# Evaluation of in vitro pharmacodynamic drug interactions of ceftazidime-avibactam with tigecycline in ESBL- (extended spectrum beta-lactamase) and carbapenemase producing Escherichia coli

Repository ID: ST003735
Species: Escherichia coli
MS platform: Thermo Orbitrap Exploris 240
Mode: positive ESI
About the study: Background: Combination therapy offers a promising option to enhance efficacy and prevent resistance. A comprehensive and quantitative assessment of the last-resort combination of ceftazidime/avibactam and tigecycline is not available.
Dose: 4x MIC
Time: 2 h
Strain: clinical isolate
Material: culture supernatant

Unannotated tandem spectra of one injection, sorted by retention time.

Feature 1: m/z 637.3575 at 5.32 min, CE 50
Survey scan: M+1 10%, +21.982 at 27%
x = [70.065, 73.085, 211.143, 213.123, 453.789];
I = [1.00, 0.16, 0.24, 0.77, 0.16];

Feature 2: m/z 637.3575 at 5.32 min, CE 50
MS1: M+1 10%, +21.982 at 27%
x = [70.065, 86.096, 94.021, 213.124, 216.257];
I = [1.00, 0.78, 0.68, 0.70, 0.62];

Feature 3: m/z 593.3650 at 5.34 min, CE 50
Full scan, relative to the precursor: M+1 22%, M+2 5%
x = [64.030, 70.065, 75.964, 84.081, 157.824, 259.146, 276.173, 414.018, 553.514];
I = [0.43, 0.58, 0.46, 0.52, 0.48, 0.53, 1.00, 0.49, 0.51];

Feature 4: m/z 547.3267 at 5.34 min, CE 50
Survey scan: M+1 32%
x = [150.442, 167.228, 228.400, 228.425, 251.349, 448.220];
I = [0.35, 0.34, 0.40, 0.64, 0.37, 1.00];

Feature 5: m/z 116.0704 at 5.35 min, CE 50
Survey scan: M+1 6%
x = [70.065, 116.070];
I = [1.00, 0.20];

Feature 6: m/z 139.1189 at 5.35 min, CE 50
x = [42.033, 42.060, 44.049, 46.064, 47.053, 62.072, 70.065, 74.087, 92.110, 103.983];
I = [0.01, 0.01, 0.03, 0.01, 0.13, 0.02, 0.01, 0.14, 1.00, 0.01];

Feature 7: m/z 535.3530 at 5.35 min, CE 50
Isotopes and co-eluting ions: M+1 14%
x = [114.052, 228.418, 381.247];
I = [0.09, 1.00, 0.11];

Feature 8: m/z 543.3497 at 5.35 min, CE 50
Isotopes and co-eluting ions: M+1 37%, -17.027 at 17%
x = [70.065, 86.097, 95.956, 143.080, 156.039, 209.129, 350.294];
I = [0.87, 1.00, 0.90, 0.86, 0.88, 0.83, 0.70];

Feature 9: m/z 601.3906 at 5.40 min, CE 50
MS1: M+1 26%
x = [64.975, 72.081, 86.096, 120.946, 148.023, 211.144, 228.171, 374.117];
I = [0.33, 0.43, 1.00, 0.36, 0.31, 0.61, 0.78, 0.38];

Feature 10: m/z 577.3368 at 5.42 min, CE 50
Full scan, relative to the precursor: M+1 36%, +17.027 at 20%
x = [70.065, 72.996, 120.081, 228.171, 336.743];
I = [0.61, 0.52, 1.00, 0.84, 0.62];

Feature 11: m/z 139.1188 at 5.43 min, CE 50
x = [42.033, 44.049, 47.053, 62.072, 74.086, 92.110, 139.120];
I = [0.01, 0.02, 0.14, 0.01, 0.19, 1.00, 0.02];

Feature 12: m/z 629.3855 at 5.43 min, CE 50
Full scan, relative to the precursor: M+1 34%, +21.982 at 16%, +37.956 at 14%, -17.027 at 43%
x = [70.065, 94.910, 102.916, 259.141, 568.509];
I = [1.00, 0.37, 0.26, 0.26, 0.30];

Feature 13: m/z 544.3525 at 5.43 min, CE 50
x = [67.028, 70.065, 84.080, 111.978, 211.145, 228.170];
I = [0.26, 0.48, 0.30, 0.35, 0.85, 1.00];

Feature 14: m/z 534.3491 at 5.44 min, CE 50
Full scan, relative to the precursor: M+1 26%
x = [70.065, 72.081, 93.971, 95.963, 101.895, 125.943, 159.113, 191.154, 244.234];
I = [0.46, 1.00, 0.43, 0.51, 0.45, 0.44, 0.82, 0.42, 0.46];

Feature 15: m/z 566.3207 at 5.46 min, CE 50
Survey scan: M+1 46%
x = [63.663, 84.608, 129.087, 159.112, 228.408, 228.433, 534.785];
I = [0.43, 0.47, 0.48, 0.69, 1.00, 0.55, 0.41];

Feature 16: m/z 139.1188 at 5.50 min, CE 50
x = [42.033, 44.049, 47.053, 62.072, 74.086, 92.110, 101.024, 109.094, 139.120];
I = [0.01, 0.04, 0.15, 0.01, 0.22, 1.00, 0.01, 0.01, 0.01];

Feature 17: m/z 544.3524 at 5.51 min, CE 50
x = [65.947, 70.065, 81.909, 86.072, 86.096, 125.072, 226.157];
I = [0.56, 1.00, 0.58, 0.55, 0.87, 0.81, 0.73];

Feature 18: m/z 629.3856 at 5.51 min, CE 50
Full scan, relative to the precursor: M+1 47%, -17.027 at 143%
x = [70.065, 75.313, 132.669, 228.402, 228.433, 565.175];
I = [0.24, 0.17, 0.17, 0.99, 1.00, 0.17];

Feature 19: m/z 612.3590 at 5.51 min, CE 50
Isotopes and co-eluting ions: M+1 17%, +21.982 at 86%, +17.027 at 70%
x = [70.065, 74.084, 86.096, 159.113, 526.517, 535.839];
I = [1.00, 0.41, 0.62, 0.71, 0.58, 0.43];

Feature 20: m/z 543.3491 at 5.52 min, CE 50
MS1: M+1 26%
x = [70.065, 84.080, 86.096, 125.071, 209.129, 226.156];
I = [0.71, 0.28, 0.34, 0.33, 1.00, 0.73];

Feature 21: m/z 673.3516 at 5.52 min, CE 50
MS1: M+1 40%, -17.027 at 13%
x = [84.948, 228.407, 626.266];
I = [0.27, 1.00, 0.31];

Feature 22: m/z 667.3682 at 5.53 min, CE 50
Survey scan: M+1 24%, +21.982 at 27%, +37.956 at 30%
x = [127.645, 173.128, 228.413, 516.254, 595.695];
I = [0.22, 0.45, 1.00, 0.27, 0.26];

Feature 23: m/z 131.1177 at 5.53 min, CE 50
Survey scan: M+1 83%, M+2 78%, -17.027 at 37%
x = [41.039, 44.049, 46.029, 58.029, 60.056, 69.070, 72.081, 85.084, 86.096, 103.054, 114.091, 131.118];
I = [0.02, 0.11, 0.03, 0.03, 0.02, 0.20, 0.06, 0.02, 1.00, 0.11, 0.08, 0.03];

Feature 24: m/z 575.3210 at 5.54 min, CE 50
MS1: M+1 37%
x = [62.640, 92.312, 94.784, 128.023, 228.424, 356.491];
I = [0.49, 0.50, 0.47, 0.41, 1.00, 0.46];

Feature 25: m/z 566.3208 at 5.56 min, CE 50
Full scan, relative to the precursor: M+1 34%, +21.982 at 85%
x = [62.399, 77.907, 85.604, 93.677, 94.686, 126.741, 144.347, 228.428, 323.421, 423.321];
I = [0.17, 0.19, 0.16, 0.16, 0.16, 0.18, 0.18, 1.00, 0.17, 0.17];

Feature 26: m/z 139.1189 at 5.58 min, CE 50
x = [42.033, 44.049, 47.053, 74.086, 92.110];
I = [0.03, 0.04, 0.12, 0.20, 1.00];

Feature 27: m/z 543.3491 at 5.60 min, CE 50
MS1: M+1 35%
x = [86.096, 185.806, 427.421, 428.087, 429.801, 469.983, 531.284, 536.878];
I = [0.82, 0.66, 1.00, 0.80, 0.71, 0.76, 0.64, 0.71];

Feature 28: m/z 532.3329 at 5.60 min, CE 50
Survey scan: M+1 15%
x = [66.434, 67.823, 130.918, 136.239, 228.423];
I = [0.12, 0.08, 0.09, 0.10, 1.00];

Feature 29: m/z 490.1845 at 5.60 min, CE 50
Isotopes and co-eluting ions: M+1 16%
x = [63.002, 70.065, 72.081, 89.927, 454.336, 475.050];
I = [0.27, 0.88, 1.00, 0.29, 0.26, 0.31];

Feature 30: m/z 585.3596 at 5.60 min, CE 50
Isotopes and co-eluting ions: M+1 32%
x = [70.065, 79.057, 147.213, 228.418];
I = [0.45, 0.18, 0.18, 1.00];
